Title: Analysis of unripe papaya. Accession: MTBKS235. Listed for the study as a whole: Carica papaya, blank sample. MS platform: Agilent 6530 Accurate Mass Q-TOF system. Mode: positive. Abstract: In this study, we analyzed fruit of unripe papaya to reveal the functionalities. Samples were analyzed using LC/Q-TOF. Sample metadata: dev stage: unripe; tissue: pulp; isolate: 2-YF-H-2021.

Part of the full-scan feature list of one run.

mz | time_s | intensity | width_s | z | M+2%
158.965 | 15 | 4.5e3 | 4 | - | -
158.965 | 93 | 6.3e3 | 80 | - | -
152.036 | 98 | 2.0e4 | 8 | - | -
68.017 | 98 | 4.7e3 | 7 | - | -
112.006 | 99 | 4.1e4 | 7 | - | -
284.029 | 99 | 5.1e3 | 6 | - | -
328.898 | 99 | 5.1e3 | 6 | 1 | -
127.024 | 99 | 1.2e5 | 7 | - | -
241.003 | 99 | 3.0e4 | 6 | - | -
183.963 | 99 | 2.0e4 | 6 | - | -
267.013 | 99 | 9.2e3 | 6 | - | -
184.024 | 99 | 6.3e3 | 7 | - | -
283.030 | 99 | 5.6e3 | 6 | - | -
151.035 | 99 | 1.1e5 | 7 | - | -
182.962 | 99 | 7.1e4 | 6 | - | -
84.960 | 99 | 7.0e4 | 7 | - | -
168.050 | 99 | 6.2e4 | 7 | - | -
198.939 | 99 | 5.2e4 | 6 | 1 | 16
224.989 | 99 | 4.0e4 | 6 | - | -
239.965 | 99 | 2.7e4 | 6 | - | -
265.014 | 99 | 2.6e4 | 6 | - | -
153.033 | 99 | 1.8e4 | 7 | 1 | -
66.019 | 99 | 1.6e4 | 7 | - | -
185.065 | 99 | 1.5e4 | 7 | 1 | -
282.029 | 99 | 1.4e4 | 5 | - | -
312.920 | 99 | 1.1e4 | 6 | 1 | 37
266.016 | 99 | 1.0e4 | 6 | - | -
413.211 | 99 | 7.7e3 | 9 | - | -
270.945 | 99 | 5.0e3 | 6 | - | -
110.009 | 99 | 2.1e5 | 7 | - | -
223.988 | 99 | 1.3e5 | 6 | - | -
143.001 | 99 | 4.6e4 | 7 | 1 | -
225.987 | 99 | 4.0e4 | 6 | 1 | 9
125.986 | 100 | 8.2e4 | 7 | - | -
111.010 | 100 | 4.2e4 | 7 | - | -
251.159 | 100 | 2.5e4 | 8 | 1 | 3
128.025 | 100 | 2.1e4 | 7 | - | -
184.960 | 100 | 2.0e4 | 6 | 1 | -
256.979 | 100 | 1.3e4 | 6 | 1 | 16
241.999 | 100 | 1.1e4 | 6 | - | -
170.049 | 100 | 1.0e4 | 7 | - | -
268.947 | 100 | 9.0e3 | 6 | - | -
382.927 | 100 | 8.0e3 | 5 | - | -
398.905 | 100 | 7.6e3 | 5 | 1 | 72
384.924 | 100 | 6.4e3 | 6 | - | -
167.012 | 100 | 5.0e3 | 7 | - | -
255.939 | 100 | 8.8e3 | 8 | - | -
296.944 | 100 | 4.9e3 | 6 | - | -
383.927 | 100 | 4.7e3 | 5 | - | -
129.022 | 100 | 1.8e4 | 7 | - | -
214.916 | 100 | 1.4e4 | 6 | - | -
169.051 | 100 | 1.3e4 | 8 | - | -
243.002 | 100 | 1.0e4 | 6 | - | -
68.983 | 100 | 1.6e4 | 7 | - | -
83.034 | 100 | 5.2e3 | 6 | - | -
255.937 | 101 | 7.9e3 | 3 | - | -
293.181 | 102 | 2.0e4 | 7 | - | -
131.129 | 103 | 3.4e4 | 6 | 1 | -
326.124 | 105 | 2.8e4 | 3 | 1 | 8
130.086 | 105 | 1.1e4 | 4 | 1 | -
158.964 | 105 | 5.1e3 | 3 | - | -
147.112 | 105 | 3.3e4 | 4 | 1 | -
309.164 | 105 | 2.5e4 | 4 | 1 | 4
308.113 | 106 | 7.5e3 | 3 | - | -
156.075 | 106 | 1.6e4 | 3 | 1 | -
102.054 | 106 | 7.8e3 | 4 | 1 | -
175.118 | 106 | 8.4e4 | 3 | 1 | -
164.072 | 106 | 2.8e4 | 4 | 1 | -
351.210 | 106 | 5.2e3 | 7 | - | -
337.169 | 107 | 1.0e4 | 4 | - | -
318.127 | 107 | 9.7e3 | 4 | - | -
189.158 | 107 | 4.7e4 | 4 | 1 | -
320.864 | 108 | 7.6e3 | 3 | - | -
302.061 | 108 | 1.1e4 | 6 | - | -
251.029 | 109 | 1.1e4 | 4 | 1 | 16
213.073 | 109 | 1.0e4 | 6 | 1 | -
442.793 | 110 | 9.6e3 | 3 | 1 | 40
358.832 | 110 | 5.4e3 | 4 | - | -
206.884 | 110 | 6.7e4 | 3 | 1 | 22
274.871 | 110 | 1.5e4 | 4 | 1 | -
526.753 | 110 | 1.4e4 | 3 | 1 | 44
374.805 | 110 | 1.1e4 | 3 | 1 | -
546.725 | 110 | 6.7e3 | 3 | 1 | -
610.715 | 110 | 5.8e3 | 3 | 1 | 55
294.842 | 110 | 5.2e3 | 3 | - | -
290.845 | 110 | 1.4e5 | 3 | 1 | 29
122.924 | 110 | 1.1e5 | 4 | - | -
542.727 | 110 | 5.6e4 | 3 | 1 | 53
458.767 | 110 | 4.0e4 | 3 | 1 | 47
124.922 | 110 | 1.6e4 | 4 | - | -
626.689 | 110 | 1.2e4 | 3 | 1 | 66
710.651 | 110 | 8.3e3 | 3 | - | -
794.617 | 110 | 5.3e3 | 3 | - | -
712.650 | 110 | 5.2e3 | 3 | 1 | -
376.804 | 111 | 4.9e3 | 3 | - | -
460.851 | 111 | 1.6e4 | 2 | 1 | 37
628.773 | 111 | 1.5e4 | 2 | 1 | 52
546.805 | 111 | 5.3e3 | 2 | - | -
292.931 | 112 | 3.1e4 | 2 | 1 | 24
376.892 | 112 | 1.9e4 | 2 | - | -
630.848 | 112 | 4.5e3 | 1 | - | -
454.983 | 112 | 8.2e3 | 2 | 1 | 22
546.897 | 112 | 7.9e3 | 1 | 1 | 33
538.944 | 112 | 4.9e3 | 2 | 1 | 37
151.950 | 112 | 4.5e3 | 2 | - | -
208.971 | 112 | 1.1e5 | 2 | 1 | 14
462.937 | 112 | 7.7e3 | 2 | - | -
262.067 | 112 | 2.8e4 | 3 | 1 | 10
222.987 | 112 | 1.1e4 | 2 | - | -
336.946 | 112 | 5.5e3 | 2 | - | -
314.001 | 112 | 5.0e3 | 2 | - | -
192.997 | 112 | 5.0e3 | 2 | - | -
378.979 | 113 | 6.0e4 | 1 | 1 | 24
371.023 | 113 | 3.4e4 | 2 | 1 | 16
541.031 | 113 | 1.8e4 | 2 | 1 | 27
392.995 | 113 | 8.5e3 | 1 | - | -
548.987 | 113 | 8.2e3 | 1 | - | -
171.015 | 113 | 5.2e4 | 2 | 1 | 10
276.046 | 113 | 1.8e4 | 2 | - | -
298.991 | 113 | 7.2e3 | 2 | - | -
185.031 | 113 | 2.4e4 | 2 | 1 | 9
222.028 | 113 | 1.2e4 | 3 | - | -
155.041 | 113 | 5.0e3 | 2 | - | -
306.059 | 113 | 4.8e3 | 2 | - | -
333.068 | 114 | 2.2e5 | 2 | 1 | 9
347.082 | 114 | 2.5e4 | 2 | 1 | 10
304.076 | 114 | 1.1e4 | 2 | 1 | -
317.091 | 114 | 8.8e3 | 3 | - | -
224.111 | 114 | 3.2e4 | 3 | - | -
337.169 | 114 | 1.8e4 | 3 | 1 | -
326.125 | 114 | 1.2e4 | 3 | 1 | -
304.145 | 114 | 4.9e3 | 4 | 1 | -
206.101 | 114 | 1.0e4 | 3 | 1 | -
318.124 | 114 | 4.9e3 | 3 | - | -
133.060 | 115 | 7.0e5 | 5 | - | -
87.055 | 115 | 4.6e4 | 5 | - | -
74.024 | 115 | 1.2e4 | 5 | - | -
393.088 | 115 | 9.8e3 | 4 | 1 | 7
287.082 | 115 | 4.5e3 | 4 | - | -
134.057 | 115 | 4.6e4 | 6 | 1 | -
116.034 | 115 | 3.7e4 | 5 | - | -
611.184 | 115 | 6.1e3 | 3 | 1 | 31
238.090 | 115 | 3.9e4 | 6 | 1 | 3
220.080 | 115 | 7.7e4 | 6 | 1 | -
184.072 | 115 | 5.6e4 | 5 | - | -
88.041 | 115 | 8.8e3 | 6 | - | -
250.093 | 116 | 1.3e4 | 4 | - | -
202.069 | 116 | 5.9e3 | 6 | - | -
147.075 | 116 | 4.3e5 | 5 | - | -
130.049 | 116 | 2.5e5 | 6 | 1 | 1
258.108 | 116 | 6.8e3 | 6 | - | -
218.066 | 116 | 5.0e3 | 4 | - | -
295.112 | 116 | 1.1e6 | 6 | 1 | -
277.101 | 116 | 2.2e5 | 6 | - | -
259.091 | 116 | 1.3e5 | 7 | 1 | -
84.044 | 116 | 1.5e4 | 6 | - | -
211.069 | 116 | 2.1e4 | 6 | - | -
120.065 | 116 | 1.4e4 | 6 | - | -
274.103 | 117 | 5.2e3 | 3 | - | -
278.102 | 117 | 3.0e4 | 7 | - | -
228.085 | 117 | 4.5e3 | 7 | - | -
309.127 | 117 | 6.8e5 | 7 | - | -
252.106 | 117 | 3.0e4 | 7 | - | -
149.074 | 117 | 4.9e3 | 2 | - | -
283.107 | 117 | 6.1e3 | 3 | - | -
497.142 | 117 | 5.6e3 | 3 | 1 | 29
225.086 | 117 | 4.6e3 | 5 | - | -
291.116 | 118 | 5.3e4 | 7 | - | -
234.095 | 118 | 2.3e4 | 7 | - | -
200.048 | 118 | 4.8e3 | 8 | - | -
290.077 | 118 | 8.5e3 | 4 | - | -
273.103 | 118 | 3.0e4 | 7 | - | -
475.174 | 118 | 1.2e5 | 4 | - | -
418.152 | 118 | 9.1e3 | 4 | 1 | 9
432.167 | 118 | 6.2e3 | 4 | 1 | -
476.166 | 119 | 5.2e4 | 4 | 1 | -
265.102 | 119 | 2.5e4 | 7 | - | -
264.105 | 119 | 1.5e4 | 6 | - | -
448.164 | 119 | 5.5e3 | 4 | - | -
102.055 | 119 | 4.8e3 | 7 | - | -
310.124 | 119 | 1.2e5 | 8 | 1 | 2
148.062 | 119 | 9.2e4 | 6 | 1 | -
266.122 | 119 | 1.7e6 | 6 | 1 | 3
282.114 | 119 | 5.1e4 | 6 | - | -
328.105 | 119 | 5.0e3 | 7 | 1 | -
248.111 | 119 | 2.2e5 | 6 | 1 | -
381.077 | 119 | 9.7e4 | 8 | 1 | 11
490.173 | 119 | 2.1e4 | 5 | - | -
279.118 | 119 | 2.0e4 | 6 | - | -
274.096 | 119 | 5.9e3 | 3 | - | -
462.178 | 119 | 4.6e3 | 5 | 1 | -
292.108 | 120 | 1.9e4 | 7 | - | -
637.225 | 120 | 1.0e4 | 4 | - | -
247.090 | 120 | 8.5e3 | 4 | - | -
638.217 | 120 | 7.0e3 | 4 | - | -
246.095 | 120 | 5.3e3 | 7 | - | -
446.183 | 120 | 1.2e4 | 5 | 1 | -
230.100 | 120 | 1.1e4 | 7 | - | -
253.105 | 120 | 4.9e3 | 2 | - | -
491.176 | 120 | 4.7e3 | 4 | - | -
